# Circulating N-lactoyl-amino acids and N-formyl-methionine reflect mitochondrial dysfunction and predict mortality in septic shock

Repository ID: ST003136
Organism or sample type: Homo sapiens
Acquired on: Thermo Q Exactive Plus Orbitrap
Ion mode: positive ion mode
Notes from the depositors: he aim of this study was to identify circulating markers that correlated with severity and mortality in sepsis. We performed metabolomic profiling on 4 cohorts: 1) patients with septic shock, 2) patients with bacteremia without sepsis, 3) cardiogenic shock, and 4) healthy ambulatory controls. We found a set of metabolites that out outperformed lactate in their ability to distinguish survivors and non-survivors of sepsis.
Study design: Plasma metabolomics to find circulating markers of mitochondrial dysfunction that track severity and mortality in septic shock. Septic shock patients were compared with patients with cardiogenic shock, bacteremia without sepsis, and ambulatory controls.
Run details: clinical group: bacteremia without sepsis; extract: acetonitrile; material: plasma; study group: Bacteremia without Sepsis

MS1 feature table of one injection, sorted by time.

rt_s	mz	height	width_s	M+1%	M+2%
404	294.115	4.1e5	7	-	-
404	376.064	4.0e5	5	-	-
404	73.399	2.4e5	5	-	-
404	101.071	2.4e5	34	-	-
404	176.055	2.3e5	7	-	-
404	125.986	2.0e5	6	-	-
404	134.045	1.7e5	10	-	-
404	70.065	1.3e5	8	-	-
405	683.064	7.6e5	7	22	-
405	293.047	4.8e5	6	-	-
405	83.060	3.4e5	25	-	-
405	676.047	3.1e5	5	-	-
405	413.048	2.8e5	7	-	-
405	394.053	2.7e5	3	-	-
405	140.002	2.4e5	6	-	-
405	975.153	1.7e5	10	-	-
406	315.095	1.1e6	7	-	-
406	369.001	3.2e5	8	-	-
407	315.055	6.9e5	6	-	-
407	393.057	4.6e5	14	-	-
407	315.110	3.9e5	6	-	-
407	315.141	2.4e5	8	-	-
407	315.014	2.2e5	6	-	-
407	315.115	2.2e5	7	-	-
407	120.066	2.1e5	56	-	-
407	372.101	1.6e5	5	-	-
407	344.014	1.1e5	18	-	-
408	375.009	7.0e5	18	-	-
408	203.139	2.7e5	16	-	-
408	629.153	2.2e5	9	-	-
408	315.045	2.2e5	5	-	-
408	205.119	1.2e5	40	-	-
408	182.081	1.0e5	16	-	-
408	158.093	9.8e4	8	-	-
408	351.159	9.8e4	5	-	-
408	109.060	8.8e4	43	-	-
408	106.050	7.3e4	23	-	-
408	108.056	4.0e4	110	-	-
409	349.017	8.4e5	25	-	-
409	315.267	2.5e5	5	-	-
409	689.082	2.0e5	12	-	-
409	132.102	1.7e5	85	-	-
409	337.050	1.4e5	13	-	-
409	338.065	1.2e5	14	-	-
409	959.188	1.1e5	6	-	-
409	104.107	8.4e4	42	-	-
409	302.020	6.5e4	13	-	-
409	250.111	6.4e4	12	-	-
409	286.104	6.3e4	6	-	-
409	266.160	5.9e4	5	-	-
409	309.129	5.1e4	11	-	-
409	174.087	5.0e4	22	-	-
409	981.171	5.0e4	11	-	-
409	268.102	4.8e4	11	-	-
409	706.049	4.5e4	10	-	-
409	399.347	3.6e4	17	-	-
411	667.100	2.6e5	13	-	-
411	314.888	1.1e5	11	-	-
411	310.132	5.1e4	18	-	-
412	129.066	9.0e5	8	5	-
412	157.061	2.5e5	43	-	-
412	132.085	9.1e4	7	-	-
412	192.050	5.6e4	69	-	-
412	128.082	5.4e4	18	-	-
412	197.053	5.4e4	10	-	-
412	160.133	4.7e4	10	-	-
412	263.088	3.9e4	8	-	-
412	137.071	3.8e4	75	-	-
412	144.077	3.3e4	15	-	-
413	177.087	6.0e5	27	7	-
413	323.181	4.9e5	5	-	-
413	347.018	4.7e5	16	11	-
413	249.108	4.6e5	15	-	-
413	473.149	4.4e5	5	-	-
413	88.076	4.4e5	12	-	-
413	346.020	4.3e5	21	-	-
413	191.103	3.9e5	41	7	-
413	329.201	3.5e5	6	-	-
413	129.102	3.3e5	4	17	-
413	74.097	2.6e5	76	-	-
413	451.167	2.4e5	5	-	-
413	370.999	1.2e5	74	-	-
413	403.084	1.1e5	5	-	-
413	451.203	1.0e5	6	-	-
413	276.196	9.2e4	22	-	-
413	211.069	8.5e4	14	-	-
413	409.104	7.4e4	5	-	-
413	435.029	6.5e4	16	-	-
413	698.029	5.1e4	10	-	-
413	153.159	4.3e4	18	-	-
413	264.119	4.2e4	12	-	-
413	230.140	3.7e4	37	-	-
414	162.076	2.7e5	46	-	-
414	351.213	2.3e5	5	-	-
414	176.103	2.1e5	22	-	-
414	357.233	1.5e5	5	-	-
414	198.037	1.5e5	11	-	-
414	256.300	1.3e5	169	-	-
414	133.061	1.1e5	45	-	-
414	419.177	1.0e5	11	-	-
414	390.982	9.1e4	22	-	-
414	161.038	9.0e4	8	-	-
414	651.134	8.3e4	11	-	-
414	727.029	8.2e4	11	-	-
414	408.180	7.9e4	13	-	-
414	135.096	5.7e4	35	-	-
414	146.081	5.5e4	74	-	-
414	288.088	5.3e4	70	-	-
414	363.036	5.2e4	8	-	-
414	368.002	5.0e4	73	-	-
414	345.022	4.3e4	10	-	-
414	352.015	4.1e4	8	-	-
414	275.094	3.7e4	16	-	-
414	387.151	3.7e4	6	-	-
415	342.189	2.3e5	6	-	-
415	257.074	2.3e5	11	-	-
415	450.158	9.2e4	5	-	-
415	261.077	7.9e4	26	-	-
415	227.064	6.9e4	15	-	-
415	126.103	5.1e4	26	-	-
415	132.077	5.0e4	31	-	-
415	318.129	4.8e4	21	-	-
415	239.106	4.3e4	33	-	-
415	334.137	4.2e4	34	-	-
415	749.012	3.9e4	12	-	-
415	172.172	3.3e4	12	-	-
417	129.102	9.8e5	6	6	-
417	84.045	5.4e5	66	-	-
417	359.044	4.1e5	40	12	-
417	317.056	3.0e5	267	-	-
417	118.123	2.8e5	102	8	-
417	124.087	2.4e5	75	-	-
417	396.990	2.2e5	18	-	-
417	300.167	2.0e5	7	-	-
417	359.124	1.9e5	70	-	-
417	367.991	1.9e5	43	-	-
417	381.026	1.8e5	37	-	-
417	320.035	1.1e5	11	-	-
417	171.077	9.5e4	43	-	-
417	522.203	9.4e4	7	-	-
417	119.090	9.4e4	463	-	-
417	457.011	9.1e4	16	-	-
417	403.008	8.5e4	29	-	-
417	478.993	8.3e4	17	-	-
417	711.063	8.1e4	12	-	-
417	376.012	7.7e4	13	-	-
417	171.090	6.8e4	30	-	-
417	336.009	6.7e4	12	-	-
417	501.199	6.3e4	38	-	-
417	436.983	6.2e4	15	-	-
417	350.229	5.7e4	6	-	-
417	156.070	5.7e4	6	-	-
417	304.040	5.1e4	10	-	-
417	372.995	4.6e4	21	-	-
417	109.076	4.3e4	65	-	-
417	733.045	4.3e4	13	-	-
417	572.236	4.1e4	35	-	-
417	283.160	3.9e4	6	-	-
417	755.027	3.8e4	10	-	-
418	331.148	4.7e5	10	10	-
418	104.071	3.5e5	85	-	-
418	317.132	1.4e5	7	-	-
418	527.159	1.3e5	6	-	-
418	347.122	1.3e5	11	-	-
418	281.049	1.1e5	64	-	-
418	323.152	9.9e4	7	-	-
418	353.142	9.2e4	10	-	-
418	81.045	8.8e4	91	-	-
418	232.140	8.7e4	7	-	-
418	95.060	8.5e4	42	-	-
418	263.056	7.1e4	66	-	-
418	333.106	6.0e4	6	-	-
418	158.081	5.6e4	45	-	-
418	377.146	5.2e4	17	-	-
418	543.132	5.1e4	5	-	-
418	194.103	4.7e4	78	-	-
418	199.069	4.6e4	20	-	-
418	262.081	4.2e4	16	-	-
418	339.126	3.9e4	6	-	-
418	346.072	3.7e4	18	-	-
418	259.061	3.5e4	39	-	-
418	502.954	3.3e4	14	-	-
419	239.139	1.3e5	7	-	-
419	156.070	5.6e4	13	-	-
420	332.193	9.5e4	7	-	-
420	263.038	4.9e4	20	-	-
420	260.074	3.7e4	16	-	-
420	152.032	3.4e4	35	-	-
422	114.092	5.2e5	76	-	-
422	169.058	4.3e5	35	6	-
422	80.050	3.5e5	68	-	-
422	114.066	2.7e5	106	-	-
422	85.040	2.1e5	139	-	-
422	247.140	1.2e5	6	-	-
422	198.085	9.8e4	24	-	-
422	157.074	8.7e4	36	-	-
422	255.047	7.4e4	13	-	-
422	339.079	6.4e4	6	-	-
422	277.029	5.2e4	10	-	-
422	330.098	5.0e4	34	-	-
